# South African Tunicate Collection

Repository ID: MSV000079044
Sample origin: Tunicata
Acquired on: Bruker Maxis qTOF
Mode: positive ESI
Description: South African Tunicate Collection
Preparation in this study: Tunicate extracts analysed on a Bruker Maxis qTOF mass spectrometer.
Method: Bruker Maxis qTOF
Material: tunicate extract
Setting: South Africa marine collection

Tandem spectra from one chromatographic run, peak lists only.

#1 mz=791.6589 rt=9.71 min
(184.0741 100%)|(185.0757 4%)|(607.4925 9%)|(608.5022 7%)|(791.6558 6%).

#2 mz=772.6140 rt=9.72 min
(127.1596 7%)|(168.0744 10%)|(184.0739 100%)|(185.0761 7%)|(186.0853 7%)|(272.2404 6%)|(273.2191 6%)|(282.2787 8%)|(333.1660 6%)|(368.3270 6%)|(386.4004 6%)|(585.5148 6%)|(586.5067 7%)|(591.5047 7%)|(591.5740 16%)|(593.5131 7%)|(594.5186 7%)|(609.5263 8%)|(768.6105 9%)|(769.5797 11%)|(770.6082 17%)|(772.6158 15%).

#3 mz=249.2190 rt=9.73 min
(109.0988 50%)|(125.0967 41%)|(135.1149 40%)|(136.0896 85%)|(142.0767 36%)|(153.1337 59%)|(165.1278 37%)|(165.1645 34%)|(194.1362 51%)|(195.1713 41%)|(203.1437 52%)|(233.2282 100%)|(234.2033 40%)|(247.2020 84%).

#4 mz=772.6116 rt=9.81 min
(75.9819 7%)|(124.9970 6%)|(184.0741 100%)|(185.0705 8%)|(255.1958 12%)|(337.1082 6%)|(387.3984 6%)|(388.6646 7%)|(402.2557 5%)|(428.8082 7%)|(585.5273 6%)|(587.5424 8%)|(590.5083 9%)|(591.5715 18%)|(738.5161 6%)|(752.5630 6%)|(753.5630 8%)|(756.4429 7%)|(768.5735 11%)|(770.5518 6%)|(770.5952 10%)|(772.6163 21%).

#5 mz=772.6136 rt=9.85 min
(124.9968 5%)|(137.0626 5%)|(168.0803 11%)|(184.0741 100%)|(185.0758 4%)|(272.2499 7%)|(295.1307 5%)|(337.1049 10%)|(361.2688 6%)|(400.4089 10%)|(408.2856 5%)|(413.0429 6%)|(413.2602 6%)|(546.1613 6%)|(591.5765 16%)|(592.6141 5%)|(593.4977 8%)|(768.6119 5%)|(769.5899 14%)|(770.4990 5%)|(770.5856 7%)|(772.6166 18%).

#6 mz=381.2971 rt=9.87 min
(111.0841 2%)|(121.1051 4%)|(123.1171 3%)|(125.0010 6%)|(171.0878 3%)|(184.0744 8%)|(201.1268 3%)|(209.1573 3%)|(223.1505 3%)|(309.0534 3%)|(363.2937 4%)|(374.8047 3%)|(378.3295 2%)|(379.2137 2%)|(379.3154 2%)|(381.2994 100%).

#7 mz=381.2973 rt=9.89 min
(107.0867 2%)|(124.9992 3%)|(157.1011 3%)|(184.0766 5%)|(209.1357 3%)|(275.2784 3%)|(363.3093 3%)|(364.3236 4%)|(365.3119 2%)|(374.3059 3%)|(379.2811 2%)|(381.2992 100%).

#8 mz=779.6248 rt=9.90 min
(129.0866 3%)|(168.0776 5%)|(184.0739 100%)|(185.0789 13%)|(333.1653 5%)|(359.2554 6%)|(422.3179 4%)|(422.3990 5%)|(423.2797 4%)|(495.3000 4%)|(577.4980 3%)|(591.5728 5%)|(592.5802 4%)|(606.4418 3%)|(751.5489 4%)|(764.5157 3%)|(776.5048 3%)|(776.6373 4%)|(777.5006 4%)|(777.5781 5%)|(777.6484 7%)|(779.6234 31%).

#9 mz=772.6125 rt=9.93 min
(63.0139 8%)|(124.9996 11%)|(184.0742 100%)|(185.0784 10%)|(290.2465 13%)|(361.2794 10%)|(385.2348 12%)|(434.1838 8%)|(523.4567 8%)|(575.4868 9%)|(585.3627 9%)|(589.5535 10%)|(591.5265 10%)|(591.5665 16%)|(592.5766 12%)|(753.9196 9%)|(755.5773 12%)|(768.5892 9%)|(769.3755 9%)|(770.6000 9%)|(770.6780 9%)|(772.6180 27%).

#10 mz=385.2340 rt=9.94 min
(105.0760 6%)|(119.0836 5%)|(166.0592 4%)|(184.0734 11%)|(185.0743 5%)|(185.0960 5%)|(191.1130 5%)|(233.1827 5%)|(280.8420 5%)|(287.1238 6%)|(309.1232 5%)|(367.3183 6%)|(383.2079 4%)|(383.3101 6%)|(385.2348 100%).

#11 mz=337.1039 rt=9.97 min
(279.2677 4%)|(293.1727 7%)|(323.7547 6%)|(326.2537 5%)|(335.1724 5%)|(335.3010 3%)|(337.1071 100%).

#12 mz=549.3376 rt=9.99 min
(125.0027 5%)|(135.0434 5%)|(139.0818 7%)|(151.0759 7%)|(161.0598 11%)|(162.0650 10%)|(176.0846 6%)|(179.0702 5%)|(184.0708 20%)|(185.0807 8%)|(186.0844 6%)|(189.0561 12%)|(197.0804 8%)|(207.0659 9%)|(210.0499 6%)|(223.1110 6%)|(225.0734 14%)|(251.0960 6%)|(338.1025 7%)|(433.2573 5%)|(546.4793 11%)|(549.3393 100%).

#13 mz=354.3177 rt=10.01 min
(99.0628 9%)|(101.0403 6%)|(113.0787 7%)|(129.0757 7%)|(141.1096 10%)|(145.1066 8%)|(147.0796 12%)|(195.2142 7%)|(225.0788 12%)|(239.1023 9%)|(284.7314 8%)|(294.1952 10%)|(295.2822 31%)|(296.2871 18%)|(313.2941 32%)|(314.2896 17%)|(331.3023 100%)|(332.3077 24%)|(333.3014 14%)|(349.3124 10%)|(352.3179 16%)|(354.3184 51%).

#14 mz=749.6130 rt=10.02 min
(150.0661 17%)|(150.0849 8%)|(159.1148 9%)|(168.0784 82%)|(169.0784 15%)|(184.0733 100%)|(185.0743 10%)|(193.2303 8%)|(294.3623 9%)|(313.2735 15%)|(325.2774 14%)|(362.2824 8%)|(385.2395 11%)|(400.4127 11%)|(480.3033 8%)|(559.2854 8%)|(612.5324 9%)|(716.5436 9%)|(745.5801 8%)|(746.4791 9%)|(747.5793 9%)|(749.6119 60%).

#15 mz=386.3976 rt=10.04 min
(184.0717 11%)|(233.1008 8%)|(257.1505 8%)|(338.1648 9%)|(367.3363 7%)|(368.3876 7%)|(369.2712 7%)|(384.2459 8%)|(384.2931 17%)|(386.3987 100%).

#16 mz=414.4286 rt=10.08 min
(184.0720 7%)|(185.0932 3%)|(396.4114 5%)|(412.3298 5%)|(412.4165 21%)|(414.4310 100%).

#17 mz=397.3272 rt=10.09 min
(95.0873 19%)|(112.1155 13%)|(125.0002 18%)|(155.0870 13%)|(157.0996 25%)|(184.0721 38%)|(185.0719 24%)|(269.1955 13%)|(286.1903 23%)|(354.2810 16%)|(379.3258 12%)|(382.3981 23%)|(395.3348 14%)|(397.3312 100%).

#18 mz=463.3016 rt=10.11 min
(121.0649 5%)|(169.1091 4%)|(227.2150 3%)|(461.3052 5%)|(463.3035 100%).

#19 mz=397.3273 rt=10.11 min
(109.1039 21%)|(184.0721 60%)|(228.1662 24%)|(311.2308 15%)|(377.3186 28%)|(395.3387 15%)|(397.3277 100%).

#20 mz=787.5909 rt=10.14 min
(111.0444 5%)|(124.9977 4%)|(168.0813 6%)|(184.0741 100%)|(185.0774 8%)|(229.1827 5%)|(311.2887 7%)|(335.1828 4%)|(359.2464 7%)|(387.9173 5%)|(504.8022 5%)|(604.5187 6%)|(605.5115 4%)|(605.5765 7%)|(710.5117 5%)|(728.5149 7%)|(759.5721 6%)|(784.5484 5%)|(784.5953 17%)|(785.5710 9%)|(785.6289 7%)|(787.5919 4%).

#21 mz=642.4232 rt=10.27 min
(234.1472 48%)|(262.1388 35%)|(280.1589 74%)|(302.1369 33%)|(321.1871 34%)|(322.2958 38%)|(407.2915 39%)|(477.3135 59%)|(478.3210 42%)|(532.2751 62%)|(533.2856 38%)|(534.3045 36%)|(570.4269 43%)|(584.3875 100%)|(585.3952 53%)|(586.3976 35%)|(595.3553 33%)|(633.7476 33%)|(639.4603 37%)|(639.9406 44%)|(640.4484 44%)|(642.4294 78%).

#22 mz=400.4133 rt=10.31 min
(149.0346 4%)|(171.1111 4%)|(184.0700 3%)|(184.1197 3%)|(211.1514 3%)|(220.1025 4%)|(252.2567 4%)|(380.3381 2%)|(382.4136 3%)|(388.8541 4%)|(400.4143 100%).

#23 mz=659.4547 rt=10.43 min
(174.1007 17%)|(205.1383 16%)|(213.1342 17%)|(222.1737 17%)|(223.1440 26%)|(246.1517 27%)|(256.1320 45%)|(269.1494 43%)|(274.1450 43%)|(281.1627 20%)|(292.1536 29%)|(310.1648 22%)|(314.1294 21%)|(337.1093 17%)|(413.2706 42%)|(486.2824 24%)|(546.3060 27%)|(598.4073 26%)|(599.4129 18%)|(600.4370 18%)|(657.4755 16%)|(659.4453 100%).

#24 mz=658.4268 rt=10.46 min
(216.0973 5%)|(228.1376 13%)|(229.1190 5%)|(246.1486 10%)|(247.1364 5%)|(248.1326 4%)|(256.1349 5%)|(274.1426 5%)|(292.1544 15%)|(310.1722 7%)|(374.1602 5%)|(413.2669 5%)|(426.2733 5%)|(434.1761 5%)|(442.2985 4%)|(486.2880 8%)|(538.3920 5%)|(546.2945 10%)|(598.4048 7%)|(655.4714 5%)|(656.4864 6%)|(658.4293 100%).

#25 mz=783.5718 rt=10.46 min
(168.0771 4%)|(184.0737 41%)|(185.0766 6%)|(189.0177 3%)|(279.1579 5%)|(301.1404 9%)|(302.1442 4%)|(311.2560 3%)|(391.2814 53%)|(392.2889 12%)|(393.2969 100%)|(394.2988 20%)|(395.3059 5%)|(413.2661 94%)|(414.2704 33%)|(415.2790 8%)|(474.3571 4%)|(500.2754 3%)|(643.4734 3%)|(780.6071 6%)|(783.5694 6%).

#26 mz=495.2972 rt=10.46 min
(184.0738 9%)|(196.0081 9%)|(493.2894 12%)|(495.3010 100%).

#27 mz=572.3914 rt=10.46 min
(152.1078 5%)|(182.1928 5%)|(186.1396 5%)|(202.1248 21%)|(203.1301 7%)|(248.1289 10%)|(266.1373 6%)|(288.1242 7%)|(317.1751 5%)|(348.1504 7%)|(400.2458 7%)|(401.2597 7%)|(413.2668 11%)|(441.3147 4%)|(460.2608 7%)|(461.2602 6%)|(512.3743 6%)|(513.3663 6%)|(569.3049 7%)|(569.4336 4%)|(570.3074 5%)|(572.3893 100%).

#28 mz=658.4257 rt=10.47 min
(174.0644 3%)|(218.1557 3%)|(228.1403 9%)|(246.1497 14%)|(256.1328 10%)|(274.1439 11%)|(292.1549 12%)|(293.1599 6%)|(310.1655 4%)|(314.1350 3%)|(374.1554 4%)|(375.1569 3%)|(426.2594 9%)|(486.2822 14%)|(487.2844 3%)|(538.3865 5%)|(546.3041 7%)|(598.4055 9%)|(599.4103 5%)|(655.4711 5%)|(655.5447 3%)|(658.4283 100%).

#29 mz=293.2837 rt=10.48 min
(121.1037 2%)|(123.1140 3%)|(155.1059 2%)|(179.1451 2%)|(181.1600 2%)|(195.1803 2%)|(203.1037 2%)|(223.1173 3%)|(277.2457 2%)|(291.2219 2%)|(291.2650 12%)|(293.2847 100%).

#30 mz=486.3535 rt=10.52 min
(230.1351 2%)|(248.1245 2%)|(262.1068 4%)|(266.1431 2%)|(305.2461 2%)|(315.1870 2%)|(374.2281 2%)|(375.2415 3%)|(391.2993 2%)|(484.4052 1%)|(486.3574 100%).
